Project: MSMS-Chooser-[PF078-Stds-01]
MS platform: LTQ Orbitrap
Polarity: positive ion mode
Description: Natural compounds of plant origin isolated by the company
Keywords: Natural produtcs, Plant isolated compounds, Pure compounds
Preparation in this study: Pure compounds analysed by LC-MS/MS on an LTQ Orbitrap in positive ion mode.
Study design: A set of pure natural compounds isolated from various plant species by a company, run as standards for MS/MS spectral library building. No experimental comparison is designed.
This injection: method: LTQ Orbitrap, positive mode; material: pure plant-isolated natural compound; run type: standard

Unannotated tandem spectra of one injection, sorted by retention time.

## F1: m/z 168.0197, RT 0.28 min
strong (>30%): 62.991 78.014 79.022 108.016 134.956 150.951
medium (5-30%): 61.011 62.019 80.010 99.011 114.986 123.991 129.013 131.007 134.920 138.018 144.988 145.986 152.967
weak (<5%): 64.986 72.938 81.017 89.940 90.948 115.983 124.989 135.957 136.952

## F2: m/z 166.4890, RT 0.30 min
strong (>30%): 62.019 62.991 78.014 79.022
medium (5-30%): 61.011 72.938 81.017 113.988 114.986 115.984 120.081 122.994 123.991 124.990 132.961 134.920 134.956 143.990 144.988 145.985 148.956 150.951 150.971 152.966 153.959
weak (<5%): 64.015 88.953 89.071

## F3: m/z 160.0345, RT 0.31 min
strong (>30%): 79.022 80.025 81.017 82.021
medium (5-30%): 80.021
weak (<5%): 63.998 65.994 118.001

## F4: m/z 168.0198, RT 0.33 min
strong (>30%): 62.991 78.014 79.022 108.016 134.956 138.018 150.951
medium (5-30%): 61.011 62.019 72.938 80.010 99.011 114.986 123.991 129.013 131.007 134.920 144.988 145.985 152.967
weak (<5%): 64.986 81.017 89.940 90.948 124.989 136.952 151.952 152.930

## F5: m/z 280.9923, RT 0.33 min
strong (>30%): 157.027 202.979 220.989
medium (5-30%): 101.003 140.996 159.007 205.965
weak (<5%): 53.933 59.007 208.253

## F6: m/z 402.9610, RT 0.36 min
strong (>30%): 152.947 170.957 264.943 324.947
medium (5-30%): 230.960 246.933
weak (<5%): 61.011 188.968

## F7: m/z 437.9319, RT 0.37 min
strong (>30%): 78.014 187.960 189.955 283.942
medium (5-30%): 55.953 92.011 170.957 249.959 265.932 343.946 377.928 437.931

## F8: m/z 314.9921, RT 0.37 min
strong (>30%): 161.002 221.006
medium (5-30%): 64.978 101.003 148.918 158.964 212.245 314.993

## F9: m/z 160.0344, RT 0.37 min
strong (>30%): 79.022 80.025 81.017 82.021
medium (5-30%): 65.994 80.021
weak (<5%): 63.998

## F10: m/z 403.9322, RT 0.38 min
strong (>30%): 152.947 170.957 264.943 324.947
medium (5-30%): 153.950 230.960 237.909 325.950 333.893

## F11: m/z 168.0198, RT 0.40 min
strong (>30%): 62.991 78.014 79.022 108.016 134.956 150.951
medium (5-30%): 61.011 62.019 64.986 80.010 99.011 114.986 123.991 129.013 134.920 138.018 144.988 145.986 152.967
weak (<5%): 72.938 89.940 90.948 115.984 131.007 135.956 136.952 151.953 152.930

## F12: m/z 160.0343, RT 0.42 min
strong (>30%): 79.022 80.025 81.017 82.021
medium (5-30%): 65.994 80.021
weak (<5%): 63.998

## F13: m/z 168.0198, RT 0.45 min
strong (>30%): 62.991 78.014 79.022 108.016 134.956 150.951
medium (5-30%): 61.011 62.019 80.010 99.011 114.986 123.991 129.013 134.920 138.018 144.988 145.986 152.967
weak (<5%): 64.986 71.930 72.938 89.940 90.948 124.989 131.007 135.957 136.952

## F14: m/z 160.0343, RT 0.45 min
strong (>30%): 79.022 80.025 81.017 82.021
medium (5-30%): 80.021
weak (<5%): 63.998 65.994

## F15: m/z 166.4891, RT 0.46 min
strong (>30%): 62.991 78.014 79.022
medium (5-30%): 61.011 62.019 113.989 114.986 115.984 122.994 123.991 124.990 132.961 134.920 134.956 143.990 144.988 148.956 150.951 150.972 152.967 153.959
weak (<5%): 55.011 66.082 88.953 120.081

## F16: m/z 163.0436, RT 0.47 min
strong (>30%): 84.960 85.030
medium (5-30%): 79.022 85.059 103.040
weak (<5%): 81.018 102.971

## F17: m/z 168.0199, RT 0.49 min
strong (>30%): 62.991 78.014 79.022 108.017 134.956 150.951
medium (5-30%): 61.011 62.019 80.010 114.986 123.991 131.007 134.920 138.018 144.988 145.986 152.967
weak (<5%): 64.986 72.938 81.017 89.940 90.948 99.011 105.980 129.013 136.952 151.953 152.931

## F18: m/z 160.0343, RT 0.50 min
strong (>30%): 79.022 80.025 81.017 82.021
medium (5-30%): 80.021
weak (<5%): 63.998 65.994

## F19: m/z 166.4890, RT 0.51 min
strong (>30%): 62.990 78.014 79.022
medium (5-30%): 61.011 62.019 64.015 113.989 114.986 115.984 122.994 123.991 132.924 132.961 134.956 143.990 144.987 145.985 148.956 150.951 150.971 152.965
weak (<5%): 56.970 80.927 89.071 124.990 134.920 153.959

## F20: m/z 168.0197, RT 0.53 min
strong (>30%): 62.991 78.014 79.022 108.016 134.956 150.951
medium (5-30%): 61.011 62.019 80.010 114.986 123.991 129.013 134.920 138.018 144.988 145.985 152.967
weak (<5%): 64.986 72.938 81.017 89.940 90.948 99.011 115.984 124.989 131.007 136.952 152.931

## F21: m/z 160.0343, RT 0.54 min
strong (>30%): 79.022 80.025 81.017 82.021
medium (5-30%): 80.021
weak (<5%): 63.998 65.994

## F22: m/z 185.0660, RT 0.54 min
strong (>30%): 65.006 79.022 107.052
medium (5-30%): 62.019 62.991 78.014 114.986 115.984 123.991 124.991 145.987 153.959 154.993 168.961
weak (<5%): 61.011 81.017 133.997 150.951 152.951 167.954 168.982 170.960

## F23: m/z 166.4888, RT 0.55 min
strong (>30%): 62.990 78.014 79.022
medium (5-30%): 61.011 62.019 113.988 114.986 120.080 122.993 123.991 124.990 132.961 134.956 143.990 144.988 145.985 148.956 150.951 150.971 152.966
weak (<5%): 70.942 88.953 90.948 115.984 134.920 144.998 146.980 163.950

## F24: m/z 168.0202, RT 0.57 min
strong (>30%): 62.991 78.014 79.022 108.016 134.956 150.951
medium (5-30%): 61.011 62.019 80.010 99.011 114.986 123.991 134.920 138.018 144.988 152.966
weak (<5%): 64.986 72.938 81.017 89.940 90.948 115.984 124.989 129.013 131.007 136.952 145.985 152.930

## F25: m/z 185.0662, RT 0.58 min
strong (>30%): 65.006 107.053
medium (5-30%): 78.014 79.022
weak (<5%): 62.019 62.991 114.986 123.992 124.991 145.987 153.959 154.993

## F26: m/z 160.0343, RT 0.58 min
strong (>30%): 79.022 80.025 81.017 82.021
medium (5-30%): 80.021
weak (<5%): 63.998 65.994

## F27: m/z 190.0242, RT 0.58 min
strong (>30%): 79.022 116.005 130.021
medium (5-30%): 61.011 62.019 97.994 107.000 108.997 121.015 125.010 134.979 139.026 151.017 160.022 179.954 180.966
weak (<5%): 54.016 76.999

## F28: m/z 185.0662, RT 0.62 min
strong (>30%): 107.053
medium (5-30%): 65.006 78.014 79.022 124.991
weak (<5%): 62.019 62.991 123.991 145.987 153.959 154.993

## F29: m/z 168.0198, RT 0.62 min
strong (>30%): 62.991 78.014 79.022 108.016 134.956 150.951
medium (5-30%): 61.011 62.019 72.938 80.010 114.986 123.991 129.013 134.920 138.018 144.988 145.985 152.967
weak (<5%): 64.986 71.930 81.017 89.940 90.948 99.011 105.981 131.007 136.952 151.952

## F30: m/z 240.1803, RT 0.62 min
strong (>30%): 84.960 162.973 180.984
medium (5-30%): 102.970 198.994
weak (<5%): 134.979

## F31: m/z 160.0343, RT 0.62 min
strong (>30%): 79.022 80.025 81.017 82.021
medium (5-30%): 80.021
weak (<5%): 63.998 65.994

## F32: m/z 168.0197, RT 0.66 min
strong (>30%): 62.991 78.014 79.022 108.017 134.956 150.951
medium (5-30%): 61.011 62.019 80.010 90.948 114.986 123.991 129.013 131.007 134.920 138.018 144.988 152.967
weak (<5%): 64.986 72.937 81.017 89.940 99.011 115.984 124.989 136.952 145.985 152.930

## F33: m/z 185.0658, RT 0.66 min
strong (>30%): 78.014 79.022 107.053 124.992
medium (5-30%): 61.011 62.019 62.991 65.006 114.986 115.985 123.991 144.988 145.987 150.951 152.951 153.960 154.993 168.962 170.960
weak (<5%): 80.025 81.018 111.884

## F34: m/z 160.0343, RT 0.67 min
strong (>30%): 79.022 80.025 81.017 82.021
medium (5-30%): 80.021
weak (<5%): 63.007 63.998 65.994

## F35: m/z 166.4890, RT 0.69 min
strong (>30%): 62.991 78.014 79.022
medium (5-30%): 61.011 62.019 88.953 113.988 114.986 115.985 120.081 122.994 123.992 124.991 132.961 134.956 143.990 144.987 145.986 148.956 150.951 150.971 152.967
weak (<5%): 66.910 72.902 81.018 157.010

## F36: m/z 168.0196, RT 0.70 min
strong (>30%): 62.991 78.014 79.022 108.017 134.956 150.951
medium (5-30%): 61.011 62.019 80.010 99.011 114.986 123.991 129.013 134.920 138.018 144.988 145.985 152.967
weak (<5%): 64.986 72.938 81.018 89.940 90.948 115.984 124.989 131.007 136.952 152.930

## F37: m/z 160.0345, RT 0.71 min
strong (>30%): 79.022 80.025 81.017 82.021
medium (5-30%): 80.021
weak (<5%): 63.998 65.994 72.081

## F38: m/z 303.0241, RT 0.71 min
strong (>30%): 61.011 62.019 165.006 223.943 224.945
medium (5-30%): 55.935 63.019 63.022 71.930 137.012 145.045 146.995 162.945 179.953 180.955 221.249 224.911 225.011 242.956
weak (<5%): 52.008

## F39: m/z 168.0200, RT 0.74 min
strong (>30%): 62.991 78.014 79.022 108.016 134.956 150.951
medium (5-30%): 61.011 62.019 80.010 114.986 123.991 129.013 131.007 134.920 138.018 144.988 145.986 152.967
weak (<5%): 64.986 72.938 89.940 90.948 99.011 116.909 124.989 135.957 136.952 151.953

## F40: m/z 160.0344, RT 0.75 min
strong (>30%): 79.022 80.025 81.017 82.021
medium (5-30%): 80.021
weak (<5%): 63.998 65.994

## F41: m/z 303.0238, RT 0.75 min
strong (>30%): 61.011 62.019 165.007 223.944 224.946 225.009
medium (5-30%): 53.915 55.935 63.019 63.022 71.930 72.938 118.925 134.920 137.012 179.954 180.955 183.017 224.911 242.956

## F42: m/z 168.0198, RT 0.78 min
strong (>30%): 62.991 78.014 79.022 108.016 134.956 150.951
medium (5-30%): 61.011 62.019 72.938 80.010 114.986 123.991 129.013 131.007 134.919 138.018 144.988 145.986 152.966
weak (<5%): 64.986 89.940 90.948 99.011 124.989 135.957 136.952 151.952 152.946

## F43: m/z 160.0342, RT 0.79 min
strong (>30%): 79.022 80.025 81.017 82.021
medium (5-30%): 80.021
weak (<5%): 63.998 65.994 118.002

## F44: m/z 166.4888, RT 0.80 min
strong (>30%): 62.991 78.014 79.022
medium (5-30%): 61.011 62.019 88.953 113.988 114.986 115.985 120.081 122.993 123.991 124.989 132.961 134.920 134.956 143.990 144.988 145.986 148.956 150.951 150.971 152.967 153.958
weak (<5%): 70.018

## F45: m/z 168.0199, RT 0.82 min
strong (>30%): 62.991 78.014 79.022 108.016 134.956 150.951
medium (5-30%): 61.011 62.019 80.010 99.011 114.986 123.991 129.013 131.007 134.920 138.018 144.988 145.985 152.966
weak (<5%): 64.986 72.938 89.940 90.948 115.984 124.989 136.952 151.952 152.946

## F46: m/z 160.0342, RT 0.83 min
strong (>30%): 79.022 80.025 81.017 82.021
medium (5-30%): 80.021
weak (<5%): 63.998 65.994 72.081 118.002

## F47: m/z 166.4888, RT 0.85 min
strong (>30%): 62.990 78.014 79.021
medium (5-30%): 61.011 62.019 81.017 84.960 88.953 92.005 99.128 114.986 115.984 120.080 123.991 124.991 132.960 134.920 134.956 143.990 144.987 148.955 150.951 150.971 152.966 153.958

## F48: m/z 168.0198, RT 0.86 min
strong (>30%): 62.991 78.014 79.022 108.017 134.956 150.951
medium (5-30%): 61.011 62.019 72.937 80.010 99.011 114.986 123.991 129.013 134.920 138.018 144.988 145.986 152.967
weak (<5%): 64.986 71.930 81.018 89.940 90.948 124.989 131.007 136.953 152.930

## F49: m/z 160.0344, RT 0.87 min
strong (>30%): 79.022 80.025 81.017 82.021
medium (5-30%): 80.021
weak (<5%): 63.998 65.994 118.002

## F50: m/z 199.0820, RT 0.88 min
strong (>30%): 57.071 121.068
medium (5-30%): 65.006 79.022

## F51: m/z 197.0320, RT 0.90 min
strong (>30%): 57.071 107.000 116.005 137.029 167.030 180.967
medium (5-30%): 56.965 61.011 79.022 86.004 97.995 99.992 102.952 119.919 120.963 128.024 134.955 134.979 146.007 146.034 150.951 158.025
